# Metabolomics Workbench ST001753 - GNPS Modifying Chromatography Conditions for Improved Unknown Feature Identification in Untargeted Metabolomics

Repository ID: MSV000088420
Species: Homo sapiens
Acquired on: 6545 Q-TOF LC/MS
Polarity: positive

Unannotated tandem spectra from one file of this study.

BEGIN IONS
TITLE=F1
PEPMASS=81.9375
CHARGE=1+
40.9876 100
41.0132 3
END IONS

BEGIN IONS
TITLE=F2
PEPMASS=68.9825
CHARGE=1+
41.0391 100
42.0342 49
48.4811 44
END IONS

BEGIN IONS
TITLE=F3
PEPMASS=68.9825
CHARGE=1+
40.4942 49
40.9701 13
42.0338 100
END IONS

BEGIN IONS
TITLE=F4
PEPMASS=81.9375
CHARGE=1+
55.9348 100
END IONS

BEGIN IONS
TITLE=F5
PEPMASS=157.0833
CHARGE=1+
40.9615 22
51.9413 29
52.9465 25
53.9365 9
56.9420 24
56.9652 100
57.0775 5
61.9262 7
72.9364 23
83.9284 46
94.9560 7
96.9363 80
96.9558 12
96.9954 41
97.0275 3
127.8649 12
138.9441 22
END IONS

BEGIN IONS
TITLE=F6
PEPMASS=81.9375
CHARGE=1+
40.9886 14
43.0424 14
54.0343 100
54.0695 3
64.9363 40
72.9386 13
END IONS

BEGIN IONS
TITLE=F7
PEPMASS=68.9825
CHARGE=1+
41.0258 69
41.0391 65
41.4440 18
42.0342 15
42.0870 12
42.0983 13
52.9400 18
65.9649 100
END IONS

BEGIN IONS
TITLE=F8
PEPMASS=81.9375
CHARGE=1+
40.9889 40
41.0383 18
54.0336 22
55.0555 100
END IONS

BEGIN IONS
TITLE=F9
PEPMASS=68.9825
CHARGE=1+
40.4942 91
40.9871 100
41.0399 68
42.0343 42
55.9348 37
END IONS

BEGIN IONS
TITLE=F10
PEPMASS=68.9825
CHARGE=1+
41.0388 55
42.0349 100
55.9348 35
68.9817 5
END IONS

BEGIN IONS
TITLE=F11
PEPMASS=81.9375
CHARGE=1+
41.0266 42
55.0531 32
55.9318 19
67.0403 100
67.0637 4
END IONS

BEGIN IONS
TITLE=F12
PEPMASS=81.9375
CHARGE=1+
40.9890 76
41.0267 96
41.0383 100
53.0391 91
54.0386 100
55.9341 31
END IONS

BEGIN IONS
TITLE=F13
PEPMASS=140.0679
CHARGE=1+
54.9476 100
57.9345 46
81.0542 32
83.9281 39
96.0796 77
96.9864 2
111.9669 10
116.8974 3
121.9494 10
126.9651 5
137.9903 4
END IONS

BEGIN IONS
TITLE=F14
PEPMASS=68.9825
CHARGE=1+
41.0386 91
42.0339 100
42.0577 3
56.9664 53
62.8650 24
65.9651 12
END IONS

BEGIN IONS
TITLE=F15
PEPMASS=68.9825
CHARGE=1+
41.0361 21
42.0340 100
42.0645 3
50.9897 17
51.9841 36
53.0367 17
53.9391 12
56.9661 29
65.9653 40
END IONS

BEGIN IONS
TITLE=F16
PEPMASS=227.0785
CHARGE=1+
56.9417 70
56.9714 4
59.9283 34
70.9567 43
71.0652 13
81.0009 86
83.9557 33
97.0740 56
97.9677 100
107.9770 32
112.9841 24
113.9662 22
126.8754 31
126.8899 11
164.9349 89
170.8624 86
177.9181 55
182.0599 42
198.9548 64
199.0060 3
209.1548 13
209.8713 54
227.0803 11
END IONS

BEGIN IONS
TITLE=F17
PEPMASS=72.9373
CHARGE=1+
41.0388 3
44.0501 2
44.9917 13
55.9346 64
56.0642 2
56.9663 2
70.0641 2
72.9372 100
END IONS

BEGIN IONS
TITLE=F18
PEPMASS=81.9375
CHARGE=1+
60.9873 78
61.0092 6
67.0430 100
67.0853 3
END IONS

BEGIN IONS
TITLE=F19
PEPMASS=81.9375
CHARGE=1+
40.9871 96
55.9337 100
END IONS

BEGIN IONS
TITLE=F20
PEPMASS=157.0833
43.0125 6
51.9393 21
52.9480 100
53.9394 11
55.0559 19
56.9412 24
56.9647 20
70.9405 11
70.9579 9
72.9377 19
72.9873 46
78.8731 2
78.9841 24
82.9564 10
83.0351 16
83.9307 41
94.9559 4
96.9380 86
97.0651 4
111.0239 5
127.0662 14
141.0211 17
END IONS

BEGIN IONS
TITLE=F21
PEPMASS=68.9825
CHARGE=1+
41.0380 100
42.0329 20
42.3449 39
43.1118 15
68.9846 9
END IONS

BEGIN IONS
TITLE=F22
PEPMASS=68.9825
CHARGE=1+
40.4944 29
41.0387 64
42.0336 100
43.2678 26
END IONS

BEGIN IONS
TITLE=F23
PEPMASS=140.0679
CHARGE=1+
50.9541 8
51.9388 7
54.9471 89
54.9683 2
57.9341 4
67.9350 25
81.0541 52
81.9352 6
83.9303 44
95.9731 23
96.0779 100
112.0399 5
121.9535 17
END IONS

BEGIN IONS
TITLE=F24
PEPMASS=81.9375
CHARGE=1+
54.0205 100
54.0540 7
END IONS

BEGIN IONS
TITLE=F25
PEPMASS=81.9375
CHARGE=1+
56.9641 54
67.0416 57
80.0566 100
80.0838 8
END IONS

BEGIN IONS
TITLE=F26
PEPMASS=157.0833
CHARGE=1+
43.0126 9
51.9413 24
52.9486 92
53.9390 29
55.9571 12
56.9649 74
59.9304 7
72.9368 40
72.9870 18
81.0444 28
83.9293 31
83.9736 17
86.0983 19
92.9665 21
92.9873 5
96.9380 100
97.1235 4
111.0712 11
117.0574 38
121.0522 5
129.1013 36
138.9497 36
141.0217 55
END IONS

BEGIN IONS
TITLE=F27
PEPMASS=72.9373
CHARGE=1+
44.0500 3
44.9924 11
45.0341 3
55.9349 63
56.9647 2
57.0568 2
57.5267 2
72.9372 100
END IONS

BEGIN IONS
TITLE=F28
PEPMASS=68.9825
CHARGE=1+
41.0029 100
42.0345 61
55.9349 94
55.9679 2
END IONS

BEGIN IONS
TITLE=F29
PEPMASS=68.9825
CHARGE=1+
40.4944 93
40.5625 5
41.0208 23
42.0345 100
END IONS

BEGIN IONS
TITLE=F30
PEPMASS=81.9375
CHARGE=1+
81.0501 58
81.9612 100
END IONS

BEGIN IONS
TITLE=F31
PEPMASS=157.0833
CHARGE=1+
51.9409 100
52.9482 66
53.9479 74
56.9650 56
68.9826 16
78.0508 4
86.9508 22
92.9650 15
96.9370 90
112.9866 8
138.9670 34
141.0212 10
END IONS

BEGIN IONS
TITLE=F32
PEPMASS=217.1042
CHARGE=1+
45.0527 18
45.0732 2
55.9349 18
84.9353 8
111.8673 8
114.9825 9
120.9529 16
140.8749 8
156.8681 22
167.8574 20
173.8659 10
180.9192 12
181.9149 6
198.9299 67
199.0125 5
217.1025 100
END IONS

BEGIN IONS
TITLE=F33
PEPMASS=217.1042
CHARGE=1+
56.0488 9
100.9261 8
114.9815 7
129.0670 8
130.1218 13
139.0479 8
142.9107 6
144.0740 5
144.9157 12
156.8638 2
160.9089 3
167.8589 10
170.9569 6
172.9137 11
172.9417 2
180.9128 10
198.9284 60
198.9862 1
217.1050 100
END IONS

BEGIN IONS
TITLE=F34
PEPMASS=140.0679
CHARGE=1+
54.9480 100
57.9341 13
65.9383 6
67.9347 11
81.0534 3
83.9297 94
83.9622 2
96.0780 86
112.0373 7
140.0688 19
END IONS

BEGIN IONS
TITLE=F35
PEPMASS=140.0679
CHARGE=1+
52.9984 12
54.9474 100
54.9843 24
55.0712 4
57.9335 5
81.9374 7
82.9403 9
83.9300 74
95.9732 32
96.0792 56
98.9630 9
98.9867 2
121.9545 12
122.9498 6
140.0659 3
END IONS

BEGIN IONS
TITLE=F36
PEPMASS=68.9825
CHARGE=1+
41.0382 20
42.0336 100
65.8860 14
END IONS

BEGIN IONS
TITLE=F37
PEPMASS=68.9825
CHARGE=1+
41.0388 100
41.0602 3
42.0329 52
END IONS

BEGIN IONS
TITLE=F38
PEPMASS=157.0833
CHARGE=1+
50.9527 20
51.9394 29
52.9476 100
67.0531 9
71.0476 4
72.9836 8
82.9405 27
96.9374 71
111.0248 18
118.9190 12
120.9526 3
124.9553 43
125.0060 2
138.9516 30
END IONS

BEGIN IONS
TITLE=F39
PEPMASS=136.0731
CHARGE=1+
51.0097 6
53.9374 9
75.9242 12
79.9413 100
81.9386 4
91.0565 19
92.0208 3
94.9086 3
117.9963 7
119.0290 3
END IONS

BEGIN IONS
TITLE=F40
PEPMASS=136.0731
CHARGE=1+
51.0068 38
53.9377 37
62.9812 59
63.0206 3
70.9400 42
79.9417 100
91.0528 93
93.0563 91
93.0845 9
94.9970 36
107.0721 73
107.1077 3
119.0342 76
119.0568 7
119.8725 12
END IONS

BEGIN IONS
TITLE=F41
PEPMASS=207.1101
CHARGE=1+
129.0138 4
130.9217 3
132.9058 14
133.0475 4
134.9073 6
142.9483 12
150.0397 3
151.9541 1
160.9317 6
168.9922 3
176.9515 9
176.9781 6
207.1097 100
END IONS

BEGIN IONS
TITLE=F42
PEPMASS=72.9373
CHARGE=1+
44.9929 13
55.9347 82
56.9641 2
57.0576 4
70.9419 2
72.9372 100
END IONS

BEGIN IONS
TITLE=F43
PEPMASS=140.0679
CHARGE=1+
51.9406 26
54.9471 68
60.9845 15
67.9352 16
83.9298 100
94.9714 7
95.9752 12
96.0784 81
98.9356 7
109.9931 16
140.0661 16
END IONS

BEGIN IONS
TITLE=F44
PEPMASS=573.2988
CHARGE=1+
86.0943 33
147.0753 63
154.0993 14
186.0774 17
242.1482 11
286.1134 27
286.1431 9
297.1152 17
299.1729 24
316.1887 12
317.1812 31
325.1926 11
364.1930 11
382.1974 9
387.9290 9
388.2166 52
399.2286 19
400.2365 8
410.2068 20
411.1977 10
426.1806 10
427.2262 100
428.2411 14
512.9732 13
521.2352 16
538.2507 11
555.2760 18
573.3006 93
END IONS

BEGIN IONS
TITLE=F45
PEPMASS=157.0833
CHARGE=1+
51.9396 31
52.9482 100
53.9471 30
53.9695 2
56.9420 23
67.9352 14
71.0487 9
72.9373 12
72.9839 19
74.9320 6
81.0685 3
83.9290 30
84.9385 20
84.9598 21
96.9375 99
96.9571 28
97.0753 6
111.9662 4
113.0555 42
113.0949 3
124.9181 45
124.9705 2
END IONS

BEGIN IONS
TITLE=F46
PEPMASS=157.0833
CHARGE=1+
51.9400 16
52.9476 17
53.9389 26
56.9408 13
56.9647 35
67.9346 12
71.0063 22
73.0379 31
79.9464 23
83.9298 100
84.9373 11
94.9392 7
96.9362 92
97.9375 32
108.9518 27
112.9019 15
113.9598 28
120.9512 32
138.9477 6
140.0896 4
END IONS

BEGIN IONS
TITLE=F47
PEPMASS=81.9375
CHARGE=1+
40.9875 100
79.0531 99
79.0776 6
80.0580 24
81.9345 72
END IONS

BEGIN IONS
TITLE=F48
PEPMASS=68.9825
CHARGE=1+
40.0172 12
41.0378 15
42.0349 100
49.9878 53
END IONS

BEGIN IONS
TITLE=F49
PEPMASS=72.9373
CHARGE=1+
42.0337 7
43.9842 4
44.0501 3
44.9916 6
45.0343 10
55.9348 100
56.0590 4
56.9651 25
57.0579 5
72.9371 86
END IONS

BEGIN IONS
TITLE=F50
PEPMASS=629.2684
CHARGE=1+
57.0685 1
60.0464 2
110.0706 11
170.0568 2
216.1237 3
217.0825 7
225.0981 1
296.1502 9
306.1225 6
324.1443 31
324.7239 1
325.1483 2
350.2039 1
384.9356 2
435.1650 4
436.1820 5
453.1788 5
453.6895 1
457.1741 2
475.1897 3
492.2126 3
540.2014 4
558.2089 2
583.0240 5
596.8977 1
611.2490 10
629.2655 100
END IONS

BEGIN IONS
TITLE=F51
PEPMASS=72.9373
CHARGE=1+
42.0349 3
44.9916 5
45.0328 3
55.0545 2
55.9349 72
55.9569 6
56.9646 16
57.0571 3
72.9372 100
END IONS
